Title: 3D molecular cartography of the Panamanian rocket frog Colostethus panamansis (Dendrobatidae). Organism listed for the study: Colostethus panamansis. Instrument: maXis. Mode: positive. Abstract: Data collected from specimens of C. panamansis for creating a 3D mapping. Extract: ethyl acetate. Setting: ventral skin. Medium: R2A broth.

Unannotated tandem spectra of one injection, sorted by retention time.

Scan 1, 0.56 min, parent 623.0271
intense (20-100%) | 623.031, 540.006, 477.989, 558.016, 475.993, 393.969
moderate (5-20%) | 455.986, 413.977, 541.009, 331.952, 415.971, 351.961, 289.943, 457.983, 290.927, 478.989
faint (0-5%) | 353.953, 287.946, 329.956, 269.938, 373.965, 291.937, 125.991, 311.946, 559.021, 395.965, 333.948

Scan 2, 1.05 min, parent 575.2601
intense (20-100%) | 216.123, 234.133, 575.266, 232.118, 396.187
moderate (5-20%) | 557.258, 539.247, 378.176, 217.126, 214.107, 521.235, 235.137, 198.112
faint (0-5%) | 379.181, 558.252, 503.227, 258.130, 397.191, 324.136, 540.251, 360.165

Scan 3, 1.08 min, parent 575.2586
intense (20-100%) | 216.122, 234.132, 575.266, 232.117
moderate (5-20%) | 396.188, 378.177, 217.126, 539.245, 557.255, 198.113, 235.137, 214.108
faint (0-5%) | 558.262, 521.233, 397.193, 503.216, 233.123, 413.216, 379.179

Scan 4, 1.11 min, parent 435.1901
intense (20-100%) | 315.151, 435.196, 195.110, 143.031, 273.144, 153.098, 279.132
moderate (5-20%) | 164.919, 232.905, 165.099, 196.111, 399.174, 285.142, 316.155, 173.042, 274.142, 237.117, 387.172, 185.039, 286.143, 144.028, 123.089, 183.109
faint (0-5%) | 297.138, 271.131, 249.062, 280.134, 345.159

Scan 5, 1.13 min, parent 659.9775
intense (20-100%) | 242.925, 122.923, 226.955, 248.878, 258.901
moderate (5-20%) | 174.939, 310.912, 316.876, 223.021, 274.871, 207.052, 244.925, 124.922, 462.854, 368.881, 243.925, 332.842, 236.904, 206.889, 354.144, 190.915, 300.892, 158.965, 232.901, 208.878, 106.950, 384.852, 657.275

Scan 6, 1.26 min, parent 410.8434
intense (20-100%) | 216.122, 122.924, 234.134, 198.112
moderate (5-20%) | 190.910, 377.190
faint (0-5%) | 214.108, 395.199, 124.923, 232.118, 217.126, 206.887, 251.158, 144.101, 341.176, 191.079, 235.138, 142.082, 263.167

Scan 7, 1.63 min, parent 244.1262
intense (20-100%) | 228.121, 225.122, 141.066, 226.126, 156.098, 175.119, 185.100
moderate (5-20%) | 200.117, 170.067, 151.124, 157.099, 125.015, 140.066, 141.102, 186.111, 197.132, 137.064, 229.119, 114.091, 143.030, 142.105, 206.092, 134.059, 165.054, 112.089, 155.079, 169.002, 169.102

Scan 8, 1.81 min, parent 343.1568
intense (20-100%) | 127.087, 189.086
moderate (5-20%) | 129.101, 155.078, 110.071, 166.059, 128.087, 263.159, 127.038, 143.079, 156.077, 244.158, 144.062, 145.050, 340.152, 198.112, 130.088, 286.132, 152.053, 242.104, 112.084, 228.139, 112.064, 153.067, 183.116, 234.082, 211.125, 328.160

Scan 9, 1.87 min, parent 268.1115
intense (20-100%) | 211.108, 110.070, 210.124, 183.113, 156.076, 253.128
moderate (5-20%) | 142.088, 179.121, 182.128, 225.128, 165.105, 174.087, 112.081, 175.124, 149.012, 130.105, 166.083, 128.076, 212.109, 255.137, 141.067, 153.105, 228.147, 236.108, 266.113, 140.086, 169.056, 148.068

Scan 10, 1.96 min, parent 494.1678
intense (20-100%) | 189.086, 175.071, 203.068, 260.087, 217.079, 334.997, 157.062, 278.098, 163.074, 187.068
moderate (5-20%) | 190.093, 171.076, 237.090, 129.065, 292.978, 185.052, 411.224, 144.066, 412.150, 154.050, 127.081, 209.094, 213.053, 130.051, 129.101, 314.105, 286.107, 307.131

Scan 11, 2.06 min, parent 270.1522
intense (20-100%) | 211.107, 210.123, 183.113, 165.102, 270.156
moderate (5-20%) | 212.110, 141.065, 98.060, 164.118, 236.103
faint (0-5%) | 182.129, 253.130, 120.081, 123.053, 184.114, 193.095

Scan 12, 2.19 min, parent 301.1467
intense (20-100%) | 127.085, 155.080, 244.132, 169.094
moderate (5-20%) | 226.116, 141.101, 136.078, 156.084, 147.073, 203.120, 254.111, 245.101, 197.115, 164.130, 198.118, 113.049, 128.074, 186.107, 152.092, 189.968, 212.031, 232.131, 130.100, 189.104, 265.092, 201.933, 217.104, 299.172

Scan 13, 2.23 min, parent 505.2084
intense (20-100%) | 205.097, 112.050, 253.116, 235.108, 421.174, 233.093, 324.063, 138.055
moderate (5-20%) | 155.083, 206.101, 451.179, 174.075, 281.106, 254.117, 271.129, 286.140, 189.088, 343.169, 263.106, 114.055, 469.206, 108.044, 221.095, 193.098, 127.084, 201.084, 479.928, 156.065

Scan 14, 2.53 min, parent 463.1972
intense (20-100%) | 205.097, 379.161, 235.109, 253.117, 233.096, 409.173, 304.127
moderate (5-20%) | 244.128, 281.113, 236.101, 380.165, 226.118, 139.086, 263.104, 254.114, 136.038, 174.073, 282.111, 138.053, 206.101, 169.095, 166.051, 155.080, 428.193, 127.086, 167.083, 140.068, 267.098

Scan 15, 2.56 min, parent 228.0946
intense (20-100%) | 141.065, 211.070
moderate (5-20%) | 182.093, 169.063, 110.071, 136.078, 212.070, 170.065, 137.073, 123.058, 142.066, 143.078, 139.086, 167.086, 166.946, 111.046
faint (0-5%) | 114.052, 209.098, 126.084, 156.097, 108.076, 140.069, 200.101, 209.067, 212.956, 113.069, 166.090, 169.113

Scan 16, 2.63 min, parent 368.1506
intense (20-100%) | 350.147, 332.135, 283.093, 331.112, 188.091, 351.144
moderate (5-20%) | 205.084, 206.099, 170.079, 269.108, 169.061, 234.098, 284.102, 244.117, 314.128, 150.053, 127.036, 266.106, 151.056, 352.149, 333.131, 239.096, 187.072, 214.075, 331.147, 349.125, 178.045, 110.060

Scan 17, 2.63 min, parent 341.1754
intense (20-100%) | 244.128, 147.078, 227.104
moderate (5-20%) | 341.178, 126.060, 155.075, 176.123, 164.105, 256.079, 130.083, 199.106, 129.103, 225.126, 195.075, 141.105, 144.078, 191.111, 134.058, 127.058, 245.142, 223.082, 230.202, 276.118, 171.054, 210.071, 189.084, 148.084, 124.035

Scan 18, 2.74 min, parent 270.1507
intense (20-100%) | 211.107
moderate (5-20%) | 212.112, 183.111, 110.071, 141.064, 210.116, 173.097, 165.087, 225.132
faint (0-5%) | 156.073, 180.074, 148.074, 253.131, 122.061, 192.110, 149.070, 196.059, 141.013, 120.085, 155.119, 184.967, 220.081, 129.102, 142.081, 234.086, 165.108, 185.100, 189.013

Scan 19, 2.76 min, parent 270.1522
intense (20-100%) | 211.107
moderate (5-20%) | 183.113, 212.112, 141.066, 165.103
faint (0-5%) | 210.125, 110.071, 142.075, 253.137

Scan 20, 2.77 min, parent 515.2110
intense (20-100%) | 311.143, 155.047, 317.098, 386.172, 368.171, 269.075, 112.084, 172.073, 513.283, 351.156, 344.158, 240.082, 413.117, 115.084, 289.116, 319.060, 288.104, 369.426, 456.167, 255.095, 256.124, 207.107, 418.168, 191.066, 272.141, 294.109, 402.178, 304.178

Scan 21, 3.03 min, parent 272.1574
intense (20-100%) | 211.107
moderate (5-20%) | 212.108, 141.064, 183.112, 165.100, 144.069, 270.150, 169.133
faint (0-5%) | 168.073, 210.126, 120.081, 98.057, 175.110, 183.030, 119.048, 154.938, 166.108, 141.103, 193.097

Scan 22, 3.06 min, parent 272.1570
intense (20-100%) | 211.106, 141.064, 169.133, 270.158
moderate (5-20%) | 144.065, 212.113, 165.099, 183.111, 138.088, 213.112, 100.077, 120.078, 215.113, 170.133
faint (0-5%) | 175.104, 127.039, 109.029, 145.067, 166.104, 183.075, 116.073, 210.119, 125.072, 128.061, 98.055, 181.101, 241.128, 143.949

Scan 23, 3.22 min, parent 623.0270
intense (20-100%) | 623.033, 540.007, 477.990, 558.018, 475.995, 393.973
moderate (5-20%) | 455.989, 413.978, 415.974, 541.010, 331.955, 351.961, 289.946, 457.985
faint (0-5%) | 353.959, 478.984, 287.948, 290.925, 269.938, 333.949, 349.964

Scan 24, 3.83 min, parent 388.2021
intense (20-100%) | 179.117, 304.166, 207.113, 209.126
moderate (5-20%) | 305.168, 208.113, 316.167, 210.130, 181.137, 352.183, 180.122, 334.174, 158.092, 226.158, 238.154, 370.194, 171.084
faint (0-5%) | 169.100, 288.126, 350.158, 127.096, 177.099, 199.145, 242.116, 149.017, 214.863, 196.126, 217.095

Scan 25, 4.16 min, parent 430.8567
intense (20-100%) | 270.930, 252.917, 234.909
moderate (5-20%) | 159.112, 350.896, 288.938, 190.963, 272.937, 269.160, 173.094, 136.933, 187.105, 368.908
faint (0-5%) | 201.131, 227.115, 320.154, 329.186, 395.247, 209.059, 154.943, 160.122, 341.890, 148.060, 195.071, 229.109, 173.065, 189.084, 332.114

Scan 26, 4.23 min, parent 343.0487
intense (20-100%) | 113.034
moderate (5-20%) | 280.116, 123.045, 148.071, 114.036, 245.114
faint (0-5%) | 96.007, 165.056, 115.039, 133.052, 184.057, 136.073, 146.053, 148.051, 308.116, 119.051, 252.130, 284.120, 110.068, 162.080, 201.075, 172.074, 309.106, 192.065, 159.083, 226.137, 99.017, 178.092

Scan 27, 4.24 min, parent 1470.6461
intense (20-100%) | 392.915, 294.938, 490.891, 196.960, 588.869, 686.846, 784.827
moderate (5-20%) | 980.776, 882.804, 296.941, 589.030, 688.860, 1078.766, 1176.734, 441.041, 394.935
faint (0-5%) | 391.021, 594.732, 492.907, 765.318, 98.984, 194.060, 847.643, 690.088, 682.145, 590.877, 534.112, 801.901

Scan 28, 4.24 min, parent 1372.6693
intense (20-100%) | 294.938, 392.914, 588.869, 490.893, 196.958, 686.852
moderate (5-20%) | 784.822, 279.051, 343.049, 590.867
faint (0-5%) | 332.884, 632.219, 739.748, 296.950, 311.962, 445.849, 393.097, 605.878, 213.988, 269.104, 229.037, 686.757, 441.033, 642.042, 687.718, 980.789, 318.044, 688.831

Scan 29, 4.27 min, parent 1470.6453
intense (20-100%) | 392.914, 196.960, 294.939, 490.891, 588.868, 686.838, 784.828
moderate (5-20%) | 1078.763, 882.785, 98.984, 980.779, 982.774, 1176.723
faint (0-5%) | 688.843, 588.938, 296.947, 1274.682, 686.776, 677.198, 441.029, 279.042, 386.096, 734.966, 343.043, 835.123, 365.032, 642.722, 392.169

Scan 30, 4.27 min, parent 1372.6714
intense (20-100%) | 392.915, 294.936, 490.891, 196.960, 588.871
moderate (5-20%) | 686.838, 784.824, 98.981, 441.026, 343.057
faint (0-5%) | 641.348, 196.995, 882.782, 605.902, 492.915, 688.838, 392.990, 539.017, 982.784, 245.076, 688.135, 391.194, 485.926, 446.134, 538.274, 589.861, 980.770, 396.171

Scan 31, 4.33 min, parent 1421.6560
intense (20-100%) | 294.938, 196.962, 392.914, 490.893, 588.867, 686.853, 784.827
moderate (5-20%) | 882.812, 98.983, 441.031, 245.083, 198.964, 980.768, 1078.753, 539.004, 982.798, 1176.765
faint (0-5%) | 688.842, 689.854, 641.772, 438.823, 984.831, 739.740, 701.900, 394.924, 293.044, 444.148, 343.067

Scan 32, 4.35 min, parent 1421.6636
intense (20-100%) | 196.961, 392.916, 294.937, 490.896, 588.874, 686.847
moderate (5-20%) | 784.826, 882.800, 980.784, 441.029, 98.984, 786.828
faint (0-5%) | 343.064, 1078.765, 539.018, 491.923, 636.978, 245.077, 1176.720, 219.991, 388.222, 641.467, 688.850, 1078.840, 571.002, 739.768, 662.065, 1080.801

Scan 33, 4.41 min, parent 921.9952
intense (20-100%) | 922.004, 430.862, 350.896
moderate (5-20%) | 332.896, 528.838, 234.918, 136.936, 294.934, 790.000
faint (0-5%) | 333.176, 196.985, 629.781, 485.758, 379.274, 528.257, 673.344, 416.877, 760.023, 429.739, 454.704, 404.026, 679.998, 385.235, 715.840

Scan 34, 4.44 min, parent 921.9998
intense (20-100%) | 922.009, 430.863, 350.894
moderate (5-20%) | 332.882, 468.225, 448.868, 136.930
faint (0-5%) | 527.292, 381.143, 432.183, 843.400, 448.085, 384.691, 381.679, 350.859, 436.043, 795.099, 494.054, 606.253, 338.900, 528.764

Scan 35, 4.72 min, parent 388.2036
intense (20-100%) | 179.117, 209.129, 304.167, 207.111, 238.155, 334.175, 125.072
moderate (5-20%) | 155.033, 305.168, 388.208, 183.027, 239.160, 292.173, 180.119, 316.167, 210.132, 127.037, 275.135, 111.042, 226.156, 181.136, 147.072, 167.117, 126.075, 109.034, 136.074, 211.016, 352.186

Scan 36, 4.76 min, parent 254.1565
intense (20-100%) | 195.111, 167.118, 194.128
moderate (5-20%) | 98.060, 155.078, 125.073, 168.120, 129.103, 221.104, 218.930, 176.951, 125.060, 209.139, 166.131, 99.066, 123.092, 237.938, 112.054
faint (0-5%) | 140.028, 162.064, 220.107, 177.123, 196.116, 231.942, 148.959, 122.096

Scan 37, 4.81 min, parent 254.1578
intense (20-100%) | 195.112, 167.118, 194.130, 254.160
moderate (5-20%) | 125.071, 196.118, 168.122, 98.061, 220.109, 166.132, 126.073
faint (0-5%) | 97.072, 177.103, 218.932, 237.137, 194.096, 108.075, 130.103, 122.100, 167.158, 197.120, 167.180, 196.064, 213.141, 185.098

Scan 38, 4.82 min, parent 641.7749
intense (20-100%) | 365.858, 347.850, 285.894, 268.894
moderate (5-20%) | 267.882, 363.878, 445.827, 249.872, 348.861, 352.688, 444.037, 286.890, 192.062, 368.861, 152.055, 426.719, 345.197, 367.856, 474.728, 131.092, 488.736, 473.483, 378.197, 453.195, 547.276
faint (0-5%) | 345.872, 466.209, 490.242

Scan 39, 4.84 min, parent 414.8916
intense (20-100%) | 120.966, 256.942, 218.942
moderate (5-20%) | 244.130, 318.900, 336.911, 301.144, 138.972, 150.063, 187.102, 382.169, 207.031, 413.195
faint (0-5%) | 300.884, 243.103, 287.131, 268.144, 183.075, 149.060, 311.184, 387.220, 111.053, 230.112, 376.124, 161.989, 314.091, 111.078, 191.103

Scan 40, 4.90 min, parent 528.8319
intense (20-100%) | 270.928, 252.918, 234.905, 350.893
moderate (5-20%) | 190.964, 332.877, 172.951, 152.058, 256.127, 296.084, 279.094, 407.199, 272.925, 481.234, 317.661, 389.678, 375.148
faint (0-5%) | 526.279, 210.032, 414.215, 314.099, 175.113, 327.167, 390.426, 419.788, 301.862, 428.726, 368.913

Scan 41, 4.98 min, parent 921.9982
intense (20-100%) | 922.011
moderate (5-20%) | 450.228, 625.289, 410.211, 592.842, 646.521, 426.001, 578.668, 404.027, 333.929, 625.134, 531.231, 626.270, 649.769, 414.216, 703.246, 808.010
faint (0-5%) | 420.223, 391.208, 648.143, 790.033, 436.184, 228.171

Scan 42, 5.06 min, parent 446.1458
intense (20-100%) | 152.056, 314.108, 194.068
moderate (5-20%) | 176.056, 285.896, 296.099, 278.090, 230.071, 315.113, 310.060, 267.889, 153.065, 195.067, 268.890, 260.075, 218.065
faint (0-5%) | 248.073, 252.921, 275.107, 176.085, 234.906, 277.119, 177.064, 232.081, 376.173, 159.071, 280.083, 164.054

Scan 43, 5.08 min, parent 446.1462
intense (20-100%) | 152.056, 314.109, 194.066, 176.054
moderate (5-20%) | 278.087, 260.078, 296.101, 164.057, 315.104, 285.900, 153.040, 267.880, 278.143
faint (0-5%) | 189.080, 287.895, 214.071, 262.034, 230.070, 242.060, 149.061, 268.885, 332.883, 297.106, 204.050, 135.026, 290.109, 266.149, 133.046

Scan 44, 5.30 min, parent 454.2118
intense (20-100%) | 245.128, 370.174, 275.141, 273.123, 400.186, 286.139
moderate (5-20%) | 418.197, 274.122, 382.177, 436.207, 136.072, 189.086, 371.188, 127.041, 247.139, 171.073, 334.176, 110.071, 107.051, 292.171, 419.202, 246.133, 197.101, 372.184, 136.097, 258.012, 122.062, 140.080

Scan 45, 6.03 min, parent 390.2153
intense (20-100%) | 209.127, 304.164, 179.117, 181.135, 238.154, 306.178, 211.143, 210.129
moderate (5-20%) | 388.210, 239.161, 305.163, 336.186, 354.198, 125.069, 357.193, 208.115, 212.140, 115.056, 240.160, 280.157, 127.084, 181.104, 372.209, 136.930, 321.155, 257.049, 96.043, 179.080

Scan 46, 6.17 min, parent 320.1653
intense (20-100%) | 261.123, 233.126
moderate (5-20%) | 98.060, 262.127, 216.104, 303.146, 107.049, 136.071, 142.089, 287.131, 234.132, 155.085, 134.057, 137.075, 263.123, 161.105
faint (0-5%) | 318.092, 196.076, 187.098, 197.098, 116.094, 209.124, 248.958, 196.097, 275.086, 275.146, 102.052, 156.087

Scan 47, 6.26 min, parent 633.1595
intense (20-100%) | 268.103, 136.061
moderate (5-20%) | 269.105, 137.063, 583.746
faint (0-5%) | 270.111, 269.039, 535.995, 317.144, 549.265, 492.026, 552.151, 96.080, 246.127, 342.905, 533.485, 527.921, 115.042, 426.694, 205.091, 486.229, 520.242, 154.067, 223.111, 506.911, 298.137, 455.716, 467.185

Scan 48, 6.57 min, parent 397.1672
intense (20-100%) | 225.085, 243.095, 197.091
moderate (5-20%) | 132.065, 348.152, 226.088, 289.064, 154.084, 215.115, 232.111, 237.027, 333.030, 151.086, 173.088, 352.148, 317.119, 299.049, 128.071, 357.814, 182.062, 358.832, 293.116, 281.059, 148.078, 349.184, 378.173, 195.110, 285.892

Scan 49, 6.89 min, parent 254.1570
intense (20-100%) | 195.114, 196.115, 167.119
moderate (5-20%) | 155.081, 194.122, 125.071, 254.161, 168.121, 125.057, 113.034, 190.071, 157.058
faint (0-5%) | 126.075, 205.107

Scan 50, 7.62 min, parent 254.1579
intense (20-100%) | 195.114, 197.127, 136.060, 196.119
moderate (5-20%) | 169.132, 127.084, 119.038, 194.129, 167.115, 98.059, 168.114, 151.152, 185.107, 137.069, 191.963, 193.092, 180.090, 156.077, 142.086, 241.135, 118.049, 222.139, 254.159, 134.046, 125.065, 167.141, 223.897, 206.091

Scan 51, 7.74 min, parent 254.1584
intense (20-100%) | 195.114, 197.125, 169.131
moderate (5-20%) | 136.062, 98.058, 211.153, 129.103, 156.078, 124.075, 137.065, 142.099, 166.134, 155.013, 125.073, 170.140, 240.925, 194.127, 177.104, 180.083, 167.123, 237.128, 152.110
